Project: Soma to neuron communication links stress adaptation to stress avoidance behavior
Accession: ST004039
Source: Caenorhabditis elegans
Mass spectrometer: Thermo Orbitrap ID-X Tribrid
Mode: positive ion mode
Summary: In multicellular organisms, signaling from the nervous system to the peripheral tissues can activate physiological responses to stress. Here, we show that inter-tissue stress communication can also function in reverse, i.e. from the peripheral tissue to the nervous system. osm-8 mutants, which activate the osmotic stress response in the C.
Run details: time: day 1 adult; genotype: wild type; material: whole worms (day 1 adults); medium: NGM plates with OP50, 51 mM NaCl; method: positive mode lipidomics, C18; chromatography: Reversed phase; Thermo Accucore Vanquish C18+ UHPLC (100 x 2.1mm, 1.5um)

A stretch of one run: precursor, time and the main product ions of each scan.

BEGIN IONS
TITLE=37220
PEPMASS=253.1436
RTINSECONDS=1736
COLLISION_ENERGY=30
62.6744 55
63.8534 57
74.3095 55
115.0755 84
170.0317 61
253.1406 100
END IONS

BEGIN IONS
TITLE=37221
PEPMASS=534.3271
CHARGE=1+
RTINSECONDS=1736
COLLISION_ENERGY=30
79.0772 68
91.9147 70
97.0640 100
132.1443 73
379.8653 69
END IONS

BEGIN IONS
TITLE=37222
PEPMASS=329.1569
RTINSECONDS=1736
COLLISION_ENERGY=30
52.9607 75
55.9367 94
58.0685 86
65.9087 82
68.8950 77
73.9716 77
76.0931 82
76.8962 83
88.1123 100
89.1030 80
101.0622 76
106.9529 87
112.8588 89
115.9129 87
119.0911 92
123.0805 90
123.9601 72
130.8261 83
135.8846 77
156.9502 78
164.9996 89
172.0643 75
172.1800 81
176.0492 73
185.9023 84
186.8365 93
209.2323 74
239.0826 76
244.9718 68
250.0733 89
288.1421 92
300.3706 82
306.0590 85
329.1550 93
END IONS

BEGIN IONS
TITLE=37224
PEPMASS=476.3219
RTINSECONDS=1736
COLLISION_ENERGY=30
59.0605 60
74.0965 50
88.1123 100
99.0439 49
134.9204 46
299.7889 46
338.7529 43
347.7894 47
424.3851 43
END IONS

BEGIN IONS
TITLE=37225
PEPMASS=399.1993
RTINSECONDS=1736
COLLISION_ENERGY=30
58.0473 100
167.8539 85
211.9341 88
399.1951 100
END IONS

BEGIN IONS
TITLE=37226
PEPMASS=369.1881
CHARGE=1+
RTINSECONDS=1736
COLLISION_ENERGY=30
52.9494 79
209.0765 87
266.9317 92
369.1830 100
END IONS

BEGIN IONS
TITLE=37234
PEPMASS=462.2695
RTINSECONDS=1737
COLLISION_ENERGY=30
51.0454 41
59.0602 47
70.0293 40
88.1119 100
91.1152 42
97.0652 56
99.0436 48
102.1279 45
123.0799 57
END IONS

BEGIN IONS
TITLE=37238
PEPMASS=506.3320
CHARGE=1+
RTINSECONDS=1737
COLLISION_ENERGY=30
79.0207 34
88.1119 100
97.0644 72
123.0803 37
190.0047 35
428.3549 42
END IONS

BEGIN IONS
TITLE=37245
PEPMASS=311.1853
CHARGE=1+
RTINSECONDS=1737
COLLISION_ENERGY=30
56.9435 74
79.9615 73
101.9049 70
123.0813 100
311.1867 78
END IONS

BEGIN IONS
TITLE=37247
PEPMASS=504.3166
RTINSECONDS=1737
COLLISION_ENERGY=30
59.0602 69
66.9861 32
88.1120 100
223.9440 33
313.6974 36
END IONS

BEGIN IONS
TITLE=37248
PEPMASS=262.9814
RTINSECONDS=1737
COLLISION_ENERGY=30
52.4362 19
69.1497 20
74.2774 19
104.9921 100
129.1705 19
132.1379 26
192.3011 19
END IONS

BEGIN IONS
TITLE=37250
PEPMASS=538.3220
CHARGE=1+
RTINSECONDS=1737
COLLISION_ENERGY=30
96.2375 100
134.7097 95
168.4850 87
327.3368 100
END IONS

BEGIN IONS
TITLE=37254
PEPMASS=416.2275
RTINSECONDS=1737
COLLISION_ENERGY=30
64.9233 36
88.1121 100
102.1279 40
123.0553 34
155.8051 33
338.9221 38
END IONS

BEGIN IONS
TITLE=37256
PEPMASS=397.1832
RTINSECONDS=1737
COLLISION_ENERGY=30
120.0997 62
126.9424 62
209.0785 100
320.2981 76
397.1869 61
END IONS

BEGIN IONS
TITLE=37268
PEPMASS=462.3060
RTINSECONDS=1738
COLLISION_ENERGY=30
59.0601 38
88.1121 100
97.0646 48
102.1277 72
123.0799 42
169.0868 44
312.2910 38
END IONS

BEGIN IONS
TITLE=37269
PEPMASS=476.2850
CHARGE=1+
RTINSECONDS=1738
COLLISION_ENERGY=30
59.0606 78
61.0662 52
88.1121 100
111.0516 59
117.0510 58
210.2029 51
END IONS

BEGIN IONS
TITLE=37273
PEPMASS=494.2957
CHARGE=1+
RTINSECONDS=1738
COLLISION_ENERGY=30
149.5171 100
247.5343 86
305.8163 89
367.4315 98
END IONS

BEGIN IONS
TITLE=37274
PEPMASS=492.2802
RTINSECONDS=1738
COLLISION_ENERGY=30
74.0962 89
74.8826 85
78.0945 72
88.1116 100
99.0440 81
END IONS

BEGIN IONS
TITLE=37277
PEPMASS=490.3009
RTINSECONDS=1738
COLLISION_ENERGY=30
88.1122 100
92.9097 29
96.9949 25
105.0195 26
189.1330 32
248.1700 26
292.0772 28
END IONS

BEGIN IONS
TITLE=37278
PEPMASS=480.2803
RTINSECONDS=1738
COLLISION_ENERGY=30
52.2775 75
99.0441 100
164.6943 85
245.7841 83
END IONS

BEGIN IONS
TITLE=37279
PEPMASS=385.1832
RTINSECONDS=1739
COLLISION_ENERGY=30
85.8851 65
97.0647 100
123.0412 82
140.9254 67
155.9564 67
222.7440 65
355.2426 69
END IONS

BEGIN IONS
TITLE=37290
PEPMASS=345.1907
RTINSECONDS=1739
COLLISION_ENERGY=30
72.0375 100
184.9216 89
301.8043 95
END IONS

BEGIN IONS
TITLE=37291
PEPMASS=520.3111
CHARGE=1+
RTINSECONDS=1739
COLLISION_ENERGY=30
63.9022 73
88.1118 100
97.0644 69
123.0807 80
367.1307 57
END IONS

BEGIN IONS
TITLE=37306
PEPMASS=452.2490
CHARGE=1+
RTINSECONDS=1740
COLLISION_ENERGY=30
137.5801 100
271.8416 96
END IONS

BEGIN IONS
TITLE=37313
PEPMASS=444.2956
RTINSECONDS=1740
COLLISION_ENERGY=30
88.1118 100
91.5868 63
153.2982 49
175.2535 44
311.0050 49
END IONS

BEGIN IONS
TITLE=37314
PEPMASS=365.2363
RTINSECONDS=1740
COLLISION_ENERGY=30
81.9786 69
97.0648 100
104.8767 62
104.9926 69
356.1066 70
END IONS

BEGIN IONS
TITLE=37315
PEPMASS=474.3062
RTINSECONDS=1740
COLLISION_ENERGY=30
52.8948 30
88.1118 100
94.8785 33
136.9245 38
381.3017 36
END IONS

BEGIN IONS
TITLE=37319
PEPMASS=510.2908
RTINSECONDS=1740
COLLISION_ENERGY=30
91.0039 94
121.0840 98
149.1151 93
199.7924 90
217.9971 100
260.8517 94
END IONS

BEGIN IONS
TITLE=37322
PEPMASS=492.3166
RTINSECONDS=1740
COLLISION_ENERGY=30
59.0603 100
74.0963 79
88.1119 72
95.0854 61
97.0640 71
121.0505 64
215.1274 60
270.8885 60
297.2822 63
420.3849 67
END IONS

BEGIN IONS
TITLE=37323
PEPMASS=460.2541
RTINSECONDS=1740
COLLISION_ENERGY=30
59.0603 60
88.1118 100
119.0849 61
150.9732 42
END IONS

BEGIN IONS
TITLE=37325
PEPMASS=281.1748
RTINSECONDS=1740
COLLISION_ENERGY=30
55.6822 12
104.9919 100
225.2673 12
237.6779 12
END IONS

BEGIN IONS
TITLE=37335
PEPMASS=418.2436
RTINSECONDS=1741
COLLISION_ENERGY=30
56.9555 34
63.8832 36
82.8664 33
88.1121 100
95.0654 32
316.7578 39
END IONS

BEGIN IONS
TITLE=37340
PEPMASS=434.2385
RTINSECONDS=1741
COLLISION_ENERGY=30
59.0605 44
68.0087 42
74.0962 68
88.1121 100
97.0649 52
123.0804 46
173.9817 41
186.1672 45
END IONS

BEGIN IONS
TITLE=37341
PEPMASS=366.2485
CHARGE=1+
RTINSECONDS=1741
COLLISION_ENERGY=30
50.1935 81
79.5836 86
88.1122 78
191.1107 100
END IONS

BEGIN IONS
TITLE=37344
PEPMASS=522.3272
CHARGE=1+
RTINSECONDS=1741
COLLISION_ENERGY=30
69.9715 84
88.1120 100
99.0439 91
241.7506 79
308.2840 91
END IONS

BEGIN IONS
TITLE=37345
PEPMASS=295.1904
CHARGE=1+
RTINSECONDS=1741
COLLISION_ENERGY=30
97.0638 97
99.0444 100
END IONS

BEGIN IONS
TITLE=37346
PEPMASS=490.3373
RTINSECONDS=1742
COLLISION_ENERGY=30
61.0202 36
71.9959 39
85.9788 40
88.1121 100
97.0647 60
309.8961 52
424.1595 54
END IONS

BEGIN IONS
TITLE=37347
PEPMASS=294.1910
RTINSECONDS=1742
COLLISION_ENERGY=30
68.9487 93
74.0012 80
183.9893 100
276.9736 98
END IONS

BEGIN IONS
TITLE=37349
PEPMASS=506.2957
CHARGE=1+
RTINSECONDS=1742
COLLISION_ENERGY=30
74.0417 37
88.1119 100
97.0647 54
111.0187 38
113.0598 39
145.9234 31
196.9520 29
197.1372 32
304.1305 33
356.2568 29
END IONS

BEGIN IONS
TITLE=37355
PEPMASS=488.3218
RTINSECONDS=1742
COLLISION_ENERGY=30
53.2701 31
54.1827 35
75.2464 32
88.1121 100
94.6426 33
141.1944 34
184.5273 38
198.2690 31
265.8073 34
END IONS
